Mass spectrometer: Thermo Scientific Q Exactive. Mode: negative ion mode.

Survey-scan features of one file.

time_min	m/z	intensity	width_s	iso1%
14.10	336.971	2.6e6	9	8
14.10	587.029	1.7e6	7	18
14.10	337.082	1.6e6	8	-
14.10	338.066	1.5e6	7	-
14.10	221.030	1.5e6	20	-
14.10	376.963	1.3e6	7	-
14.10	328.058	1.2e6	7	-
14.13	179.056	2.5e7	7	7
14.13	239.077	2.3e7	7	9
14.13	238.994	6.8e6	13	6
14.13	161.045	2.0e6	8	-
14.13	744.104	1.6e6	8	29
14.13	262.955	1.2e6	8	-
14.15	278.986	2.4e6	10	6
14.15	426.022	2.0e6	10	-
14.15	186.038	1.7e6	13	-
14.15	418.974	1.4e6	9	-
14.15	333.059	1.2e6	8	-
14.17	320.997	1.3e7	15	9
14.17	141.072	6.4e6	6	-
14.17	360.989	3.7e6	11	8
14.17	508.963	1.6e6	9	14
14.17	426.961	1.3e6	11	-
14.19	246.981	2.6e6	12	7
14.19	328.984	2.4e6	13	-
14.20	403.000	1.2e7	24	13
14.20	485.002	8.2e6	27	13
14.20	442.992	2.3e6	12	13
14.20	590.967	1.6e6	10	15
14.22	181.009	1.0e7	74	4
14.22	140.962	7.7e6	5	-
14.22	99.006	7.7e6	27	3
14.22	567.005	5.0e6	35	18
14.22	649.008	3.5e6	37	-
14.22	116.928	1.7e6	15	-
14.22	121.029	1.6e6	41	-
14.22	672.970	1.4e6	9	18
14.22	300.001	1.2e6	5	-
14.22	78.959	1.1e6	3	-
14.24	345.015	1.5e7	64	-
14.24	263.012	1.2e7	66	6
14.24	410.987	4.8e6	63	-
14.24	116.972	3.3e6	13	-
14.24	731.011	1.9e6	35	26
14.28	127.001	3.6e6	65	8
14.28	222.915	1.5e6	8	-
14.32	118.969	1.1e6	37	-
14.34	677.090	2.9e6	9	28
14.34	305.068	2.9e6	6	29
14.34	633.125	2.6e6	11	23
14.34	655.108	2.6e6	11	26
14.34	611.144	2.1e6	9	26
14.34	527.970	2.0e6	12	-
14.34	316.059	1.7e6	9	20
14.34	505.988	1.3e6	9	15
14.34	439.022	1.1e6	9	31
14.36	759.093	2.1e6	11	28
14.36	549.951	1.8e6	12	-
14.36	327.050	1.5e6	9	31
14.36	631.955	1.4e6	12	-
14.36	368.052	1.4e6	9	41
14.36	841.096	1.3e6	8	32
14.36	398.021	1.3e6	8	-
14.39	96.969	4.4e7	17	-
14.39	78.959	1.5e7	18	-
14.39	200.954	3.9e6	18	-
14.39	380.934	2.6e6	14	-
14.39	216.928	1.8e6	12	-
14.39	304.849	1.7e6	12	-
14.39	539.957	1.3e6	16	-
14.39	320.913	1.1e6	13	-
14.41	178.972	3.3e7	18	2
14.41	260.975	2.0e7	18	5
14.41	140.962	1.3e7	7	4
14.41	342.979	4.5e6	21	7
14.41	298.931	2.8e6	14	-
14.41	222.912	1.9e6	13	-
14.41	506.901	1.7e6	13	-
14.41	342.895	1.5e6	12	-
14.41	424.898	1.5e6	16	-
14.41	752.910	1.2e6	13	10
14.41	566.922	1.2e6	14	-
14.43	282.957	3.4e7	21	5
14.43	364.960	2.5e7	21	7
14.43	446.963	1.7e7	21	10
14.43	528.966	1.2e7	22	11
14.43	610.969	7.7e6	26	13
14.43	550.949	2.3e6	17	11
14.43	588.904	1.7e6	14	-
14.43	670.907	1.6e6	14	9
14.43	468.946	1.5e6	18	-
14.43	402.916	1.5e6	12	-
14.43	603.972	1.3e6	21	-
14.43	484.919	1.3e6	13	-
14.43	462.937	1.3e6	18	-
14.43	386.777	1.2e6	12	-
14.43	242.965	1.1e6	18	-
14.45	714.955	3.9e6	21	-
14.45	796.959	3.4e6	21	18
14.45	632.951	3.1e6	22	19
14.45	644.974	1.7e6	26	-
14.45	580.959	1.6e6	14	-
14.50	141.070	1.4e7	29	-
14.50	692.972	4.5e6	25	18
14.50	878.962	2.3e6	30	-
14.50	960.965	1.5e6	28	-
14.52	726.977	1.2e6	26	-
14.54	141.017	1.1e9	64	-
14.54	143.021	9.4e6	62	-
14.54	305.193	2.5e6	29	11
14.54	387.268	1.7e6	28	9
14.54	774.975	1.4e6	25	-
14.54	386.788	1.4e6	16	-
14.54	291.007	1.2e6	58	-
14.56	685.974	1.6e6	28	-
14.56	673.995	1.3e6	28	-
14.56	373.010	1.2e6	56	-
14.63	428.067	5.1e6	10	11
14.63	242.080	4.8e6	10	10
14.63	168.043	3.2e6	10	-
14.63	406.085	3.2e6	10	12
14.63	592.073	3.0e6	9	17
14.63	324.083	2.2e6	9	12
14.63	304.856	2.1e6	13	-
14.63	674.076	2.0e6	10	23
14.65	510.070	3.5e6	10	16
14.65	756.079	1.6e6	10	21
14.65	346.065	1.3e6	10	-
14.65	767.979	1.2e6	30	-
14.67	797.000	1.2e6	29	-
14.69	140.964	1.3e7	15	-
14.71	305.198	1.9e6	17	-
14.71	223.129	1.6e6	13	-
14.71	387.275	1.4e6	13	-
14.74	727.018	2.6e6	30	19
14.74	755.998	1.3e6	37	-
14.76	305.188	1.9e6	15	-
14.85	715.038	5.0e7	33	-
14.85	306.026	2.9e7	55	-
14.85	879.043	1.4e7	30	-
14.85	141.072	8.2e6	14	-
14.85	738.999	6.7e6	44	-
14.85	821.001	5.7e6	40	24
14.85	903.004	4.4e6	37	33
14.85	891.023	2.4e6	26	-
14.85	657.999	1.3e6	44	-
14.87	387.026	2.6e8	53	11
14.87	551.031	1.1e8	41	15
14.87	797.040	2.3e7	33	23
14.87	470.032	2.1e7	45	24
14.87	634.038	1.2e7	36	-
14.87	961.045	6.2e6	28	31
14.87	686.017	2.7e6	26	46
14.87	809.020	2.7e6	28	-
14.87	850.022	2.3e6	24	54
14.87	645.015	2.1e6	38	-
14.87	879.544	1.8e6	18	16
14.87	797.542	1.7e6	23	-
14.87	920.546	1.7e6	17	-
14.87	768.521	1.4e6	34	62
14.87	604.013	1.1e6	23	-
14.89	985.007	2.5e6	37	36
14.89	222.914	2.3e6	20	-
14.89	223.123	1.5e6	17	-
14.89	809.522	1.3e6	19	-
14.89	973.026	1.1e6	24	55
14.91	140.963	1.4e7	35	4
14.91	304.852	2.8e6	37	7
14.91	386.781	2.1e6	37	-
14.91	740.002	1.4e6	38	-
14.91	468.702	1.1e6	23	-
14.94	223.020	2.1e8	59	7
14.94	142.020	4.7e7	64	-
14.94	717.043	2.6e6	35	-
14.98	961.547	1.3e6	23	-
15.01	880.046	3.2e6	33	-
15.01	932.024	1.5e6	24	32
15.02	716.041	1.0e7	34	-
15.02	838.543	1.7e6	26	56
15.02	799.045	1.4e6	34	-
15.03	389.030	6.0e6	52	-
15.03	838.042	3.7e6	23	26
15.03	756.039	3.5e6	24	20
15.03	305.023	3.1e8	56	-
15.03	469.028	1.6e8	46	-
15.03	633.035	6.9e7	38	-
15.03	141.070	1.4e7	24	5
15.03	768.019	2.7e6	31	-
15.03	387.270	2.1e6	4	8
15.03	469.354	1.2e6	4	11
15.04	307.027	5.7e6	55	-
15.04	920.044	2.4e6	20	-
15.04	756.541	1.4e6	23	52
15.05	141.071	1.3e7	2	-
15.05	635.039	3.3e6	37	16
15.05	727.520	1.3e6	31	52
15.07	78.959	2.3e6	2	-
15.07	127.996	1.3e6	65	-
15.08	304.855	2.4e6	3	58
15.08	222.915	2.0e6	3	-
